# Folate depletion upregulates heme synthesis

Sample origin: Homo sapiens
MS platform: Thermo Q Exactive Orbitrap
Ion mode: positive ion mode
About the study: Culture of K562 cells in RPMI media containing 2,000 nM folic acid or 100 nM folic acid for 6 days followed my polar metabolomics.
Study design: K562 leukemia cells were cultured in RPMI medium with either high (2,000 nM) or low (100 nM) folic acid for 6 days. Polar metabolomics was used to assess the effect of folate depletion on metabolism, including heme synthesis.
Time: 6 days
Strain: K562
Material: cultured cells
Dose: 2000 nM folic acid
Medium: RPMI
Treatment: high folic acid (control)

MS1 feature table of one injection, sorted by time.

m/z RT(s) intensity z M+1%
482.361 114 1.3e6 - -
348.129 114 1.1e6 - -
330.337 114 1.1e6 - -
123.081 114 9.6e5 - -
171.102 114 9.5e5 - -
169.013 114 8.2e5 - -
161.045 114 7.1e5 - -
328.066 114 6.7e5 - -
259.045 114 6.5e5 - -
328.103 114 6.3e5 - -
438.298 114 5.3e5 - -
232.154 114 5.1e5 - -
215.128 114 5.1e5 - -
384.093 114 4.5e5 - -
454.293 114 4.1e5 - -
277.199 114 3.5e5 - -
542.324 114 3.0e5 - -
337.161 116 1.7e6 - -
418.098 116 1.5e6 - -
221.066 116 1.5e6 - -
234.134 116 1.4e6 - -
111.081 116 1.2e6 - -
319.066 116 1.2e6 - -
210.076 116 1.0e6 - -
113.060 116 9.5e5 - -
210.040 116 9.0e5 - -
155.070 116 7.4e5 - -
271.129 116 6.0e5 - -
405.150 116 5.9e5 - -
158.154 116 4.3e5 - -
370.113 116 4.1e5 - -
386.108 116 3.9e5 - -
360.093 118 1.6e6 - -
356.098 118 1.6e6 - -
494.325 118 9.6e5 - -
310.113 118 8.9e5 - -
338.144 118 7.9e5 - -
346.113 118 7.8e5 - -
270.097 118 6.8e5 - -
353.098 118 6.5e5 - -
435.125 118 6.4e5 - -
445.145 118 6.1e5 - -
260.113 118 5.8e5 - -
383.109 118 5.1e5 - -
354.082 118 4.5e5 - -
344.098 121 1.7e6 - -
315.071 121 1.6e6 - -
219.050 121 1.3e6 - -
239.066 121 1.2e6 - -
283.044 121 1.2e6 - -
297.072 121 1.1e6 - -
257.066 121 1.0e6 - -
303.119 121 9.9e5 - -
241.082 121 9.6e5 - -
360.129 121 9.2e5 - -
116.034 121 9.0e5 - -
326.087 121 8.8e5 - -
402.103 121 7.6e5 - -
413.119 121 7.5e5 - -
327.082 121 7.0e5 - -
468.309 121 6.9e5 - -
372.092 121 6.8e5 - -
287.076 121 6.0e5 - -
302.305 121 5.9e5 - -
225.039 121 5.8e5 - -
101.023 121 5.3e5 - -
298.056 121 5.3e5 - -
375.140 121 5.3e5 - -
240.087 121 5.2e5 - -
323.145 121 5.0e5 - -
378.140 121 3.8e5 - -
719.541 121 3.5e5 - -
298.092 123 1.7e6 - -
342.082 123 1.3e6 - -
425.177 123 1.2e6 - -
271.092 123 1.2e6 - -
347.109 123 1.1e6 - -
324.071 123 8.0e5 - -
380.119 123 7.2e5 - -
268.103 123 7.2e5 - -
329.098 123 7.2e5 - -
255.061 123 6.7e5 - -
361.124 123 6.3e5 - -
128.071 123 6.0e5 - -
408.150 123 5.2e5 - -
373.124 123 4.8e5 - -
282.279 123 3.6e5 - -
401.156 123 3.5e5 - -
289.103 125 1.5e6 - -
154.050 125 1.0e6 - -
284.076 125 9.6e5 - -
330.082 125 9.2e5 - -
343.296 125 7.9e5 - -
394.135 125 7.2e5 - -
345.129 125 6.4e5 - -
341.098 125 6.1e5 - -
436.145 125 6.1e5 - -
296.076 125 5.8e5 - -
423.161 125 5.5e5 - -
152.034 125 5.4e5 - -
261.108 125 5.0e5 - -
432.311 125 5.0e5 - -
190.108 125 4.9e5 - -
338.087 125 4.8e5 - -
268.082 125 4.7e5 - -
308.135 125 2.8e5 - -
194.118 127 1.5e6 - -
253.082 127 1.3e6 - -
169.013 127 1.1e6 - -
113.023 127 1.0e6 - -
173.045 127 9.0e5 - -
194.045 127 9.0e5 - -
245.066 127 7.7e5 - -
211.108 127 7.0e5 - -
281.077 127 6.6e5 - -
235.071 127 5.6e5 - -
280.103 127 4.7e5 - -
151.050 129 1.3e6 - -
88.039 129 1.1e6 - -
188.092 129 1.1e6 - -
175.072 129 1.1e6 - -
241.034 129 9.9e5 - -
300.290 129 8.6e5 - -
251.066 129 8.5e5 - -
275.088 129 8.5e5 - -
299.087 129 6.7e5 - -
313.055 129 6.2e5 - -
288.071 131 1.7e6 - -
291.071 131 1.4e6 - -
325.103 131 1.3e6 - -
301.103 131 1.2e6 - -
286.056 131 1.2e6 - -
357.129 131 1.1e6 - -
263.124 131 1.1e6 - -
273.061 131 1.1e6 - -
180.029 131 1.0e6 - -
132.066 131 1.0e6 - -
231.050 131 9.7e5 - -
146.045 131 9.2e5 - -
245.077 131 8.3e5 - -
265.082 131 7.0e5 - -
226.035 131 6.5e5 - -
249.061 131 5.7e5 - -
217.071 131 5.7e5 - -
430.098 131 5.2e5 - -
282.060 131 5.1e5 - -
293.077 131 5.1e5 - -
338.108 131 5.0e5 - -
305.087 131 4.3e5 - -
182.081 133 1.5e6 - -
180.102 133 1.4e6 - -
227.103 133 1.4e6 - -
289.056 133 1.3e6 - -
259.093 133 1.3e6 - -
197.045 133 1.3e6 - -
178.071 133 1.2e6 - -
287.087 133 1.2e6 - -
199.024 133 1.2e6 - -
257.077 133 1.2e6 - -
378.103 133 1.1e6 - -
241.119 133 1.1e6 - -
197.056 133 1.1e6 - -
395.166 133 1.0e6 - -
313.103 133 9.8e5 - -
327.119 133 9.8e5 - -
168.066 133 9.8e5 - -
165.066 133 9.4e5 - -
333.129 133 9.1e5 - -
297.108 133 8.9e5 - -
407.130 133 8.9e5 - -
255.097 133 8.8e5 - -
285.108 133 8.6e5 - -
304.066 133 8.4e5 - -
158.081 133 8.4e5 - -
317.098 133 8.3e5 - -
315.119 133 8.2e5 - -
334.113 133 8.1e5 - -
269.113 133 8.1e5 - -
311.087 133 7.9e5 - -
363.140 133 7.3e5 - -
287.124 133 6.8e5 - -
271.045 133 6.7e5 - -
297.060 133 6.2e5 - -
374.108 133 6.0e5 - -
138.055 133 5.7e5 - -
229.071 133 5.3e5 - -
389.119 133 4.8e5 - -
140.034 133 4.5e5 - -
192.160 136 1.6e6 - -
213.051 136 1.4e6 - -
256.045 136 1.4e6 - -
352.088 136 1.4e6 - -
276.108 136 1.3e6 - -
353.117 136 1.1e6 - -
126.055 136 1.1e6 - -
295.093 136 9.7e5 - -
335.061 136 8.7e5 - -
269.077 136 8.7e5 - -
343.113 136 8.4e5 - -
134.081 136 8.3e5 - -
